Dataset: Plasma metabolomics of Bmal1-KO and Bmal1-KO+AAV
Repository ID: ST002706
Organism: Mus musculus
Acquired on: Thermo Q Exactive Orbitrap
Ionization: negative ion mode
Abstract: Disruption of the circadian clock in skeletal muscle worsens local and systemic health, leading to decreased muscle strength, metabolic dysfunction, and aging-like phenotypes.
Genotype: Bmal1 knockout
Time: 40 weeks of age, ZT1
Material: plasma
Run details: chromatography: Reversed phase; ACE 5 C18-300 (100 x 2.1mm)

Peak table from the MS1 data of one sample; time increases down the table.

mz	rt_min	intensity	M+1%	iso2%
312.943	0.65	1.5e5	-	-
838.853	0.65	1.4e5	-	-
326.904	0.65	1.1e5	-	-
650.866	0.66	8.3e5	17	13
718.853	0.66	5.9e5	19	14
530.866	0.66	4.1e5	12	-
786.841	0.66	3.9e5	21	14
734.827	0.66	3.4e5	-	-
394.891	0.66	3.2e5	8	6
462.879	0.66	3.1e5	-	-
770.865	0.66	2.4e5	-	-
922.815	0.66	2.1e5	-	-
938.789	0.66	1.6e5	-	-
860.848	0.66	4.3e5	19	-
598.853	0.66	4.2e5	16	-
666.841	0.66	3.9e5	20	22
854.828	0.66	2.9e5	29	14
802.815	0.66	2.3e5	-	-
870.803	0.66	1.9e5	44	-
156.975	0.66	4.9e5	-	-
831.830	0.66	1.7e5	-	-
865.823	0.66	1.6e5	-	-
797.838	0.66	1.5e5	-	-
789.849	0.66	1.4e5	-	-
899.818	0.66	1.3e5	-	-
755.855	0.66	1.2e5	-	-
907.804	0.66	1.1e5	-	-
750.801	0.66	1.1e5	-	-
857.836	0.66	1.0e5	56	-
314.932	0.67	3.7e5	-	-
805.823	0.67	1.5e5	57	-
380.912	0.67	1.5e5	-	-
873.810	0.67	1.4e5	35	-
936.821	0.67	1.3e5	-	-
682.814	0.67	1.1e5	-	-
246.945	0.67	3.7e5	-	-
842.834	0.67	2.8e5	38	-
657.888	0.67	2.4e5	-	-
843.326	0.67	1.4e5	76	-
978.796	0.67	1.4e5	-	-
